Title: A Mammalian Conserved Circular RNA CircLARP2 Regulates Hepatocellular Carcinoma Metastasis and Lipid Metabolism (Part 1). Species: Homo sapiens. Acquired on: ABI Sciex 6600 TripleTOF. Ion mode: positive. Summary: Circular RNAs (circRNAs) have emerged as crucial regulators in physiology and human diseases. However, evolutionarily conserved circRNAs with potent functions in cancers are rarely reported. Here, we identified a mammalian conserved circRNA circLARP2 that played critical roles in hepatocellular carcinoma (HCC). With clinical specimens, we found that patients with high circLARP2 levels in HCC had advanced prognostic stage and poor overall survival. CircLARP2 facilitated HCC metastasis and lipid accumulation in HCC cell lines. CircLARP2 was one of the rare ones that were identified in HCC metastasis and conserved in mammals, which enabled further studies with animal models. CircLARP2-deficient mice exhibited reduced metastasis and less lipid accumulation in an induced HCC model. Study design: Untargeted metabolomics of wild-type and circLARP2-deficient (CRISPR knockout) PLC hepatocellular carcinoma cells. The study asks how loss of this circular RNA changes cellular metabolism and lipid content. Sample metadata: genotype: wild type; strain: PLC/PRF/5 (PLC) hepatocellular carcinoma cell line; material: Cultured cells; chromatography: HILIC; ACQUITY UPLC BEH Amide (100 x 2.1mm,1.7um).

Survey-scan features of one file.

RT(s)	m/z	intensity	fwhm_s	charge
691	1474.158	4.6e6	11	-
691	1460.106	4.3e6	7	1
691	1504.102	2.9e6	6	1
691	1498.146	2.6e6	7	1
691	1488.140	2.2e6	4	-
691	1510.125	1.9e6	4	1
692	611.539	2.0e7	7	1
692	890.661	1.4e7	11	1
692	1480.108	1.4e7	4	1
692	392.292	1.1e7	8	1
692	617.549	1.0e7	9	-
692	484.282	3.5e6	7	1
692	294.315	3.3e6	7	-
692	914.662	2.7e6	7	1
692	387.288	2.4e6	5	-
692	641.549	2.4e6	5	-
692	1427.062	1.9e6	8	-
692	1531.126	1.9e6	3	-
692	834.636	1.4e7	7	1
692	390.276	1.4e7	11	-
692	799.638	1.4e7	10	-
692	751.548	8.5e6	6	-
692	637.554	7.6e6	5	1
692	782.567	6.9e6	7	1
692	774.541	4.8e6	8	-
692	678.543	3.3e6	5	1
692	292.299	3.2e6	11	-
693	800.553	1.6e6	6	-
694	1464.133	1.9e6	11	-
694	537.524	1.8e6	5	-
695	784.581	8.1e6	9	-
695	750.538	5.7e6	9	-
695	655.564	1.4e6	7	-
696	1490.150	8.0e6	10	1
696	1454.909	2.3e6	6	1
696	1566.180	1.8e6	11	1
696	1516.165	8.4e6	7	1
696	1534.213	5.0e6	9	1
696	1520.192	3.5e6	8	1
696	944.700	3.3e6	6	-
696	1524.200	1.8e6	4	-
697	1550.208	1.2e7	6	1
697	690.566	8.8e6	5	-
697	807.635	6.3e6	6	1
697	918.686	4.7e6	8	-
697	662.534	4.7e6	7	-
697	852.643	3.7e6	8	-
697	645.510	3.6e6	3	-
697	945.702	3.4e6	6	-
697	602.586	2.8e6	7	-
697	1540.164	2.7e6	10	1
697	926.691	2.3e6	6	1
697	900.675	2.0e6	5	-
698	1573.261	7.7e6	7	1
698	659.596	5.4e6	8	1
698	781.622	3.6e6	5	-
698	564.541	3.0e6	12	-
698	1585.227	2.9e6	8	1
698	576.569	1.9e6	6	-
698	1539.149	1.4e6	6	-
699	1546.214	7.8e6	8	1
699	706.562	2.7e6	11	-
699	1624.219	2.7e6	11	1
699	688.548	7.6e6	6	1
699	716.584	5.2e6	6	-
699	671.523	4.5e6	7	-
699	1560.227	4.4e6	11	1
699	1598.207	4.2e6	10	-
699	549.486	3.3e6	7	-
699	1572.223	3.0e6	10	-
700	784.619	1.8e7	22	-
700	826.571	5.4e6	19	1
700	916.680	3.5e6	11	1
701	217.861	2.6e6	10	-
702	1543.182	2.5e6	10	-
702	1610.234	2.0e6	11	-
703	1628.255	1.0e7	9	1
703	1523.215	2.7e6	8	-
703	1587.236	2.4e6	13	-
703	603.533	1.6e6	8	-
704	970.719	4.7e6	8	-
704	846.600	3.0e6	8	-
704	628.600	2.6e6	6	-
704	633.581	2.5e6	19	-
704	611.541	2.0e6	6	-
704	817.681	1.9e6	13	-
704	773.589	1.7e6	11	-
704	575.502	4.2e6	9	-
704	690.542	3.7e6	7	-
704	1625.301	1.9e6	8	-
705	796.583	1.1e7	7	1
705	1599.288	1.1e7	7	1
705	524.539	5.2e6	6	-
705	655.564	5.1e6	6	-
705	1549.228	4.5e6	8	-
705	820.583	4.4e6	6	1
705	610.539	3.0e6	6	-
705	1585.202	2.9e6	6	-
705	947.591	2.8e6	11	-
706	1558.178	6.6e6	7	1
